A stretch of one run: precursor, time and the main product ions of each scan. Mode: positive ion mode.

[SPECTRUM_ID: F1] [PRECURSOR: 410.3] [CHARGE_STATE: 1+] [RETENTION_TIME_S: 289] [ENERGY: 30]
     Mass    height
-------------------
    221.9       100
    221.9        73
    301.5        67
     64.9        38
     92.6        37
    221.9        35
     68.7        33
    273.7        33
    177.8        33
    151.8        32
     56.7        32
     69.0        32
     89.3        32
    108.3        32
     71.6        32
     59.1        29
     61.9        29
     58.9        28
     63.4        26
END

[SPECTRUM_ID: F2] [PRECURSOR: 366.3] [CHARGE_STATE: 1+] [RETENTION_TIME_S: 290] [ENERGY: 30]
     Mass    height
-------------------
    224.9       100
    224.9        62
     65.2        61
    350.2        58
    297.0        52
     81.3        51
     90.8        50
     65.2        50
     57.2        49
    207.6        48
    117.7        46
     84.4        46
     64.5        45
     89.3        45
     60.6        44
     80.5        44
     74.1        44
     84.2        42
     55.6        41
END

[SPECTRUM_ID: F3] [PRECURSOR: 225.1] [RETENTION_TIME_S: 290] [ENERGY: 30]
     Mass    height
-------------------
    224.9       100
     81.4        55
    128.6        52
    212.4        48
    123.5        46
     56.2        46
     54.1        45
    153.4        45
END

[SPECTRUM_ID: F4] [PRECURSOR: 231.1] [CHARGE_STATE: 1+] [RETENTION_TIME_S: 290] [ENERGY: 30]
     Mass    height
-------------------
    221.1       100
    221.1        44
     68.2        28
     68.1        23
    172.7        22
    202.5        21
     65.5        21
     65.5        20
    192.4        20
     71.0        20
     79.9        20
     63.0        19
    140.3        19
     51.7        19
     90.6        19
    133.6        19
     68.2        19
    190.3        18
     93.2        18
     81.3        18
    197.3        16
END

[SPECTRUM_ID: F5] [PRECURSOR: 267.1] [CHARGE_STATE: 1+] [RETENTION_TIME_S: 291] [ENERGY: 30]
     Mass    height
-------------------
    225.7       100
     87.9        47
     51.7        39
    136.8        37
    179.8        37
     70.6        35
     73.0        34
     54.3        30
END

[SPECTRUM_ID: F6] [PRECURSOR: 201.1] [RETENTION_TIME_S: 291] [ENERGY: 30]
     Mass    height
-------------------
     68.4       100
     67.9        99
     58.0        98
     70.6        98
    102.1        97
    174.5        91
    191.5        88
     70.6        88
     84.2        84
     51.8        83
     94.8        83
    181.2        82
    162.1        81
     89.7        81
     56.1        80
     53.1        80
    169.5        79
     84.1        79
    105.6        79
     58.6        79
     56.6        77
     85.9        77
     62.7        75
    123.7        74
    100.5        73
END

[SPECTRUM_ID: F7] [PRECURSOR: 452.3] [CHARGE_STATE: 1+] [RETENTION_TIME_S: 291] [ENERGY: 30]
     Mass    height
-------------------
    225.3       100
    414.0        53
    300.9        48
    295.1        46
    334.2        45
    352.0        44
     64.2        44
    231.7        41
    376.3        41
     73.6        41
    243.8        40
     67.7        40
     94.3        40
    328.9        39
    133.0        38
     76.7        38
    401.5        37
    121.4        36
     65.3        36
    117.7        35
    130.9        35
    167.9        35
     76.8        35
     54.8        34
     89.9        34
     53.0        33
END

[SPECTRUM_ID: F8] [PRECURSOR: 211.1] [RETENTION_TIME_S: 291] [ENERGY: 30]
     Mass    height
-------------------
    113.7       100
     68.5        98
     58.4        86
     92.4        84
     60.7        84
    126.6        84
    127.9        81
    184.7        81
     95.0        81
     54.1        78
    123.3        77
    129.6        75
     74.3        75
    103.4        72
     74.6        71
     68.5        70
END

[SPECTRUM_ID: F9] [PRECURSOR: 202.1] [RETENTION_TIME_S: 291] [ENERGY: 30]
     Mass    height
-------------------
     62.7       100
    193.1        91
     68.0        88
    103.2        84
    131.7        83
    167.7        82
     65.0        76
     50.6        75
     65.1        75
     82.7        75
     75.3        72
     60.3        69
END

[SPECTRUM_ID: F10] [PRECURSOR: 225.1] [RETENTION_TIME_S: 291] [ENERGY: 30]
     Mass    height
-------------------
    224.9       100
     63.4        89
    115.9        85
    217.5        79
     60.9        73
     63.4        73
     76.8        72
    118.6        72
    160.1        71
     68.6        71
    192.4        71
    149.3        69
    170.6        68
     76.4        67
     59.4        65
     78.3        64
    111.7        61
END

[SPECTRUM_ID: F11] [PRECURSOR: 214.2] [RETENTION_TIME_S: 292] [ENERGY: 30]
     Mass    height
-------------------
     62.8       100
     67.9        85
     62.8        81
     77.4        79
    125.7        77
     60.4        76
     80.6        73
    108.0        66
     67.0        66
END

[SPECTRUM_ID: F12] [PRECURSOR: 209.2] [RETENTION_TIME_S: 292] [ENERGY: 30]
     Mass    height
-------------------
     65.3       100
     90.9        89
     70.8        88
     68.0        87
     73.9        85
     74.4        85
    115.3        84
    154.0        83
     91.8        77
     67.8        76
    135.1        74
    157.8        73
     51.4        69
    102.9        66
     65.3        63
     59.4        61
END

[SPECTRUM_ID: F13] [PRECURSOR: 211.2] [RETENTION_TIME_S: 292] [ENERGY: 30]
     Mass    height
-------------------
     70.9       100
     77.0        98
    191.8        98
     58.1        92
    112.2        90
     70.8        88
     72.5        88
     62.8        87
    117.4        86
    101.3        85
     65.6        84
     77.9        82
    117.5        78
     72.3        78
     51.6        77
    106.6        77
     77.1        75
    152.5        74
END

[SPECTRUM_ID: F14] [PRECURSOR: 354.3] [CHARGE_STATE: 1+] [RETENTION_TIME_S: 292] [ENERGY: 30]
     Mass    height
-------------------
    222.4       100
    301.5        29
    117.6        28
    239.8        27
    131.4        26
    280.5        25
    138.6        24
    153.0        24
     63.0        24
    124.2        24
    207.5        24
     54.8        24
     62.9        23
    178.7        23
    173.6        23
     64.2        23
    206.5        23
     55.3        22
END

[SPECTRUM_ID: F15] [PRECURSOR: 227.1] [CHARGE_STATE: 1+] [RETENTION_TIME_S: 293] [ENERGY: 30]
     Mass    height
-------------------
    225.2       100
    102.1        45
    178.2        44
     70.8        43
     56.2        40
     81.9        39
     77.2        38
     77.1        38
     83.2        37
    122.9        35
    222.1        34
     92.7        33
     78.7        33
    125.5        32
     92.6        31
     55.8        29
END

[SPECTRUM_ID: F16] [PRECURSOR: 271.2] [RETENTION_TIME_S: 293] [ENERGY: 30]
     Mass    height
-------------------
    222.6       100
    222.6        54
    204.9        31
     68.1        31
     71.0        31
     68.1        30
    144.4        28
    256.6        28
     73.8        28
     96.6        28
     60.5        27
    102.2        27
     63.4        27
    105.7        26
     80.3        25
     57.4        25
    102.0        25
    264.9        25
     62.9        22
END

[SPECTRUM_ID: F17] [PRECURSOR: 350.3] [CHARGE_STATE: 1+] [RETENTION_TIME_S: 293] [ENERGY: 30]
     Mass    height
-------------------
    221.5       100
    301.5        24
     68.2        21
    133.4        20
    105.2        19
     57.5        19
     53.4        18
    110.1        18
    105.0        17
     98.8        17
    102.9        16
     54.2        16
END

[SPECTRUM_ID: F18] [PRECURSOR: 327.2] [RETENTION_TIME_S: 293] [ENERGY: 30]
     Mass    height
-------------------
    301.5       100
     62.7        79
     60.3        74
     70.8        70
     73.9        70
     70.7        67
     68.0        65
    101.9        63
     65.3        61
     91.8        59
     62.7        57
     76.0        57
     77.1        57
     62.7        56
     77.1        55
    108.7        55
     65.3        55
     77.0        55
     65.2        55
    267.9        54
     62.7        53
    174.5        53
     60.2        52
     64.9        51
     79.9        48
END

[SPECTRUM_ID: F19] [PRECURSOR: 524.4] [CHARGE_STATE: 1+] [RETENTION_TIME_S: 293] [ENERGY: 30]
     Mass    height
-------------------
    221.3       100
    301.5        31
     74.3        18
     71.2        18
     91.1        17
     65.7        16
    154.5        16
    459.4        16
     68.4        16
    228.1        15
     68.3        15
    183.9        15
     63.1        15
    165.9        15
     93.0        14
     74.3        14
    428.2        14
    418.4        14
    140.5        14
     65.7        14
    112.9        14
     68.4        14
    222.0        14
     91.4        13
    194.4        13
     63.2        13
    193.5        13
     88.1        13
END

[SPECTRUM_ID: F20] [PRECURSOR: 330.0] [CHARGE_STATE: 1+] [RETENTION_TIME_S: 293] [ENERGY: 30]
     Mass    height
-------------------
    225.3       100
    121.0        74
     71.1        71
    165.4        67
    284.2        66
     68.2        64
     68.1        63
    139.5        62
     98.6        60
    164.7        59
     50.3        59
    137.9        58
    148.8        57
     56.0        57
     65.5        57
     56.2        56
    132.2        56
     77.4        56
     99.7        55
     52.6        55
END

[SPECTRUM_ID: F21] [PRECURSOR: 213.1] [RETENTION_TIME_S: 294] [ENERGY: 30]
     Mass    height
-------------------
     68.2       100
     65.5        85
    155.8        84
     63.0        79
     80.7        77
     63.0        77
     93.1        77
     68.3        76
    186.1        75
    101.1        75
     63.1        74
     68.3        74
    109.3        73
     54.5        71
    203.7        71
     53.3        71
    100.7        71
     71.2        70
     84.7        70
     52.4        69
     64.1        69
     55.0        61
END

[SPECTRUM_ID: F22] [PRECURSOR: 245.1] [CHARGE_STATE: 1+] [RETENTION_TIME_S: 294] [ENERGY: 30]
     Mass    height
-------------------
    225.1       100
    225.2        99
     77.0        66
    133.5        62
     74.0        59
     56.0        59
    202.2        58
    112.3        56
     68.1        56
    142.4        56
    146.3        54
     71.0        54
     65.4        54
     74.0        53
     55.9        53
    214.0        53
     89.2        50
     62.9        48
     67.3        45
     62.1        44
     60.5        44
     62.9        43
END

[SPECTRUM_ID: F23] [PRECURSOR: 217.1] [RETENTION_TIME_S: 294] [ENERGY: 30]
     Mass    height
-------------------
    174.7       100
     60.5        96
    198.8        91
    113.7        89
    157.5        86
     74.7        84
     65.4        84
     65.3        81
    123.7        81
    153.4        80
    102.1        78
     64.1        77
     53.9        77
END

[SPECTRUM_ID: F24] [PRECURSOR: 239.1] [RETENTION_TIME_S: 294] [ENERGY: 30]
     Mass    height
-------------------
    221.0       100
     92.7        21
     68.6        17
     65.4        17
    234.0        16
    216.9        16
     93.9        16
     56.8        16
    102.3        16
     79.8        15
    102.6        14
     62.9        14
     87.7        14
     80.6        13
     51.1        13
END

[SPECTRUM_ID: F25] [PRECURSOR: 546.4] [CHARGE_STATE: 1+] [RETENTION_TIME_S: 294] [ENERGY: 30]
     Mass    height
-------------------
    221.0       100
    301.5        40
     89.4        22
    301.5        21
     68.7        20
    255.7        20
    306.7        20
     64.0        19
    463.9        19
     55.8        18
     80.1        17
    359.7        17
    184.2        17
    287.0        17
     94.2        16
     56.7        16
    115.2        15
END

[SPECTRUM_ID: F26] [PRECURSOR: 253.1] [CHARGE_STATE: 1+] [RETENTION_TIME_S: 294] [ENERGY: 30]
     Mass    height
-------------------
    222.1       100
    222.1        94
     62.9        48
     71.0        47
    157.4        44
     70.9        43
    133.6        40
     80.7        39
     62.9        39
    102.1        39
     62.9        38
     92.7        38
     74.0        38
    104.1        38
    103.2        38
    121.3        37
     55.8        36
    228.3        35
     98.2        35
     62.9        35
    207.0        35
    125.1        34
     76.1        34
    111.9        33
     77.3        33
     65.4        32
     58.2        32
     58.3        31
END

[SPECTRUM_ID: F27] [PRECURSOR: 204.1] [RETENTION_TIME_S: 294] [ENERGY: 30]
     Mass    height
-------------------
    132.4       100
    149.6        91
    110.5        90
     74.0        87
     92.6        83
    175.8        83
    102.0        81
    129.1        79
     86.0        74
     79.9        74
     54.5        73
END

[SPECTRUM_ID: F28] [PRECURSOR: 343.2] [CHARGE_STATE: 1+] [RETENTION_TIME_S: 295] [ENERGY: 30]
     Mass    height
-------------------
    222.7       100
    222.7        39
     71.3        38
    268.2        37
    174.8        37
     63.4        33
     71.5        33
     64.5        32
     66.0        32
     58.7        31
     51.8        31
     71.5        30
     77.9        30
     83.3        30
    321.7        30
    103.5        29
    140.1        29
    111.6        29
     78.7        28
    109.5        28
     71.6        28
END

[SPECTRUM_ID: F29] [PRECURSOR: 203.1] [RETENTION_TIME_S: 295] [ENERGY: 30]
     Mass    height
-------------------
    128.1       100
     77.2        95
     85.6        90
    179.4        87
     73.9        80
     80.7        79
    140.2        76
     64.8        75
     61.2        73
     74.0        73
     72.2        70
    159.5        69
END

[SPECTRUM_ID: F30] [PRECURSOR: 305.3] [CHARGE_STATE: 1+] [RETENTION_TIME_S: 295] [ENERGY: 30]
     Mass    height
-------------------
    222.1       100
    222.1        77
     75.2        51
     62.8        50
    119.1        48
    301.5        47
     71.0        43
     68.1        43
    136.5        42
    231.2        42
    245.1        41
    124.1        37
    183.4        37
    103.2        35
    152.8        34
     50.9        34
END

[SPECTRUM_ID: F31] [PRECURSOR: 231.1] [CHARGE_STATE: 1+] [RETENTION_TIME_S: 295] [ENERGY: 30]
     Mass    height
-------------------
    222.8       100
    222.8        69
    115.3        56
     65.3        45
    166.5        44
     97.6        43
     89.0        42
     65.4        42
     80.1        42
    187.0        41
    120.2        40
    144.4        40
     74.0        39
     77.3        38
    204.9        38
    106.8        38
     50.5        37
     67.3        35
END

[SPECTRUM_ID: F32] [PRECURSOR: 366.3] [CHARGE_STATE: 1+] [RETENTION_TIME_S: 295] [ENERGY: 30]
     Mass    height
-------------------
    220.8       100
    301.5        27
    231.6        16
     68.2        15
     74.0        14
    219.5        14
    187.7        13
    141.1        12
    137.1        12
    127.1        12
     65.3        12
     61.1        12
    166.9        12
    273.2        12
     77.2        12
     87.6        12
    185.5        11
     76.6        11
     71.1        11
     68.1        11
    163.1        11
    158.2        11
    280.3        11
    134.0        11
    234.7        11
     88.5        10
     65.7        10
     87.0        10
END

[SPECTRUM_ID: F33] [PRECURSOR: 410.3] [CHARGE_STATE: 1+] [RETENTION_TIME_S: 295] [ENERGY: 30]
     Mass    height
-------------------
    221.9       100
    221.9        61
    301.5        52
    382.5        42
     63.4        41
     58.7        38
     81.3        37
    166.3        37
    301.0        35
    170.9        35
     63.4        35
     90.4        34
    125.8        34
    101.2        34
     66.0        34
     67.1        33
     68.6        33
     67.4        33
    158.9        33
     92.3        33
     85.3        32
     58.7        31
    114.1        31
     57.7        31
     56.0        29
END

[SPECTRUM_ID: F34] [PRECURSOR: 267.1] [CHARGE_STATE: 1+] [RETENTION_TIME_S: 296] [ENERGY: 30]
     Mass    height
-------------------
    221.4       100
    221.4        54
    202.0        29
     84.5        27
     71.1        25
    139.9        25
    201.5        24
    102.1        23
    157.0        23
     72.7        22
     52.3        22
     77.3        22
    115.5        22
     51.6        22
     68.1        22
    150.4        21
     71.1        21
    120.5        21
    114.8        21
    109.0        20
     63.6        19
     63.0        19
     63.1        19
END

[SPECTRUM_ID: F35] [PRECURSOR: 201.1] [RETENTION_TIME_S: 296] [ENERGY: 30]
     Mass    height
-------------------
    144.3       100
     65.5        92
    125.2        88
     65.5        87
    125.4        79
     68.0        78
    174.6        76
    184.9        76
     55.6        73
     65.4        71
     57.6        71
     58.2        69
    163.8        69
     65.4        65
END

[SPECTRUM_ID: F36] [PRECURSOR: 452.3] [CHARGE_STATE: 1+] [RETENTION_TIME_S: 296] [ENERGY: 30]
     Mass    height
-------------------
    224.2       100
     67.9        37
     68.0        35
     62.8        34
    102.1        34
     62.7        33
    363.2        33
    247.5        32
    412.1        30
    214.3        28
    161.0        27
     87.5        27
     73.9        26
    138.7        26
     62.7        25
     65.8        25
     65.2        24
END

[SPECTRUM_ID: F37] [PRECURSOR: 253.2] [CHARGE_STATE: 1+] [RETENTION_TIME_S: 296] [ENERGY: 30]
     Mass    height
-------------------
    224.2       100
    224.2        77
     63.4        61
     63.4        58
     54.2        55
     59.3        54
     89.2        54
    128.5        54
    126.8        53
     89.2        52
    153.5        52
     97.0        51
    137.7        51
    142.7        51
     56.5        49
    108.2        48
    133.8        46
     54.1        46
     50.9        43
END

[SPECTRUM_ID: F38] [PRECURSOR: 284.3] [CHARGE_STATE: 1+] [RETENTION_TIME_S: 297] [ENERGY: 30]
     Mass    height
-------------------
    220.9       100
    118.3        13
     79.0        13
    249.5        13
    102.1        12
    157.4        12
     71.6        12
     75.4        11
     77.3        11
    106.7        11
     61.1        11
     71.0        10
     54.9        10
     57.2         9
END

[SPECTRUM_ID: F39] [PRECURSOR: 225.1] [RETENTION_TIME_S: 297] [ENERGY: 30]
     Mass    height
-------------------
     65.2       100
     73.8        93
     67.9        92
     77.0        91
     91.0        90
    102.4        88
     65.2        87
     73.7        86
    107.4        85
    177.7        85
     63.0        84
    107.4        84
    167.3        84
     52.8        83
    145.9        78
     52.4        77
     83.5        77
    104.3        76
     55.0        74
     80.5        73
     88.3        73
     98.2        69
END

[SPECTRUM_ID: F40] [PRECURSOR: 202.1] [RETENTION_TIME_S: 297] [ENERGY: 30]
     Mass    height
-------------------
     63.4       100
    128.5        89
     72.0        86
     52.7        82
    113.4        80
     64.1        78
     78.3        77
    145.9        75
     87.4        75
END

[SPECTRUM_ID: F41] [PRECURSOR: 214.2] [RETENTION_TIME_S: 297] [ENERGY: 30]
     Mass    height
-------------------
     60.5       100
    107.8        99
    208.2        95
     65.5        94
    204.7        94
     65.5        92
    106.8        90
     88.5        88
    191.1        87
     78.8        87
     84.5        86
     74.1        85
     65.5        78
     60.5        77
    107.3        75
     60.3        75
    110.4        74
     50.5        72
END

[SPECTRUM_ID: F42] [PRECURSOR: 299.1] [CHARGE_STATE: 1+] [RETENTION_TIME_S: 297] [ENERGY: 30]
     Mass    height
-------------------
    223.3       100
     73.8        45
     70.5        43
    271.3        37
     71.5        37
     52.3        36
     88.4        36
     65.9        35
     53.5        35
     56.5        34
     90.7        34
    132.7        34
    126.3        34
     67.7        33
     66.0        33
    116.5        33
     60.9        33
     59.5        33
    197.2        33
     77.9        32
    218.0        32
     59.6        32
     54.3        32
    143.8        30
    137.1        29
END

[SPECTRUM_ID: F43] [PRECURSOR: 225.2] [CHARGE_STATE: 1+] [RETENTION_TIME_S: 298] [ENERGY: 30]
     Mass    height
-------------------
    225.3       100
     73.8        63
     62.7        61
     98.2        57
     94.3        55
     65.6        52
     70.9        52
    155.7        52
     85.9        51
     78.9        49
    185.8        48
    139.2        48
    107.3        47
     61.8        47
    119.8        46
     84.2        45
     65.0        44
END

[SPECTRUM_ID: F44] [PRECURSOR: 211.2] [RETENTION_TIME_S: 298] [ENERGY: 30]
     Mass    height
-------------------
     92.6       100
    107.5        87
    181.1        82
     70.8        79
     60.4        78
    102.2        73
    190.5        73
     62.6        70
    158.0        70
     67.8        68
     88.2        68
     63.5        64
     64.8        60
END

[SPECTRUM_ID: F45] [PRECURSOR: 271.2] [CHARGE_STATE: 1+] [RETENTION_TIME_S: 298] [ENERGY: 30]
     Mass    height
-------------------
    222.4       100
    130.8        24
    111.6        23
    127.6        21
    173.6        20
    168.8        20
     95.9        20
     84.4        19
     79.6        19
     98.3        19
     70.3        18
     62.9        18
     84.6        17
     67.6        17
     57.1        16
     50.5        16
END

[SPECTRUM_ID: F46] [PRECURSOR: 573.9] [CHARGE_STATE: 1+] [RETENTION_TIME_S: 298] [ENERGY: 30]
     Mass    height
-------------------
    221.0       100
    301.5        29
    301.5        17
    394.2        15
     84.7        15
    242.0        15
    320.4        15
    160.2        15
    365.2        14
     80.8        14
    113.5        14
     62.4        14
     74.0        14
    133.5        14
    283.1        14
    138.0        13
     78.3        13
     92.5        13
    114.4        13
    133.4        13
     63.5        13
    141.7        13
    221.4        13
     94.8        13
     71.1        13
     52.9        12
     63.0        12
END

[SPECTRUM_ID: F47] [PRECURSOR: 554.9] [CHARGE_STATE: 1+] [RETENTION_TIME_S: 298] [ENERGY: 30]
     Mass    height
-------------------
    222.3       100
    301.5        36
    126.1        23
    176.1        22
     71.0        22
    326.7        21
     92.7        21
    206.7        21
     88.6        20
    153.9        20
     88.3        20
    181.6        20
    112.1        20
    166.1        19
     62.8        18
     62.8        18
     99.0        18
     86.9        17
     63.8        17
END

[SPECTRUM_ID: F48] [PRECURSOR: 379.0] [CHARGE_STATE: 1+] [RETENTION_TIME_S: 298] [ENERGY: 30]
     Mass    height
-------------------
    222.2       100
    222.3        32
     68.7        31
    150.5        30
    129.3        29
    340.5        29
    222.2        28
     81.9        27
     68.7        27
    127.6        25
     51.4        25
     81.3        25
     74.6        25
     55.8        25
     74.7        25
    138.8        24
    106.9        24
    216.9        23
     74.7        23
     87.9        23
     68.7        21
END

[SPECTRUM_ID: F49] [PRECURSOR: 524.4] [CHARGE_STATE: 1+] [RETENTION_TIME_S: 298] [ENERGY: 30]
     Mass    height
-------------------
    222.6       100
    222.6        79
    301.5        54
     82.4        45
    332.2        42
     65.5        42
    507.6        42
    173.1        41
    363.5        40
     65.5        39
    112.1        38
     56.1        37
    150.6        37
    142.9        37
    110.8        37
    165.1        35
    204.3        35
     60.8        34
     73.4        34
END

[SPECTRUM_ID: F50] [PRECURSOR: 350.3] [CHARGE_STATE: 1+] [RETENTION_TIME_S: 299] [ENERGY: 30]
     Mass    height
-------------------
    225.4       100
    225.4        58
    301.5        54
     88.4        49
     68.2        49
     50.7        49
     68.2        48
    206.5        48
     84.6        47
     68.9        47
     65.5        46
     65.5        45
    129.9        44
     59.9        44
    138.9        44
    275.2        44
     62.8        43
    130.2        42
     97.6        41
    135.0        39
END

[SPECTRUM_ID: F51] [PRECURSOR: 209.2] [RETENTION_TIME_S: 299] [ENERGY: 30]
     Mass    height
-------------------
     68.1       100
     57.4        95
     65.5        92
     66.0        86
     56.5        85
     68.0        84
    201.3        82
     66.9        81
     61.5        79
     76.2        78
     60.5        77
     68.1        77
     65.5        76
     57.7        72
END

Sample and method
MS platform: Thermo Q Exactive HF-X Orbitrap
Run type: pooled QC
Method: reversed phase C30, polarity switching
Sample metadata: sample source: Plasma VLDL Fraction; chromatography: Reversed phase; Thermo Accucore C30 (150 x 2.1 mm, 2.6 µm); sec fraction: QC Pool
Data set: Lipidomics characterization from plasma VLDL fractions isolated from human PNPLA3 wild type and human PNPLA3(I148M) knock in mice.
Accession: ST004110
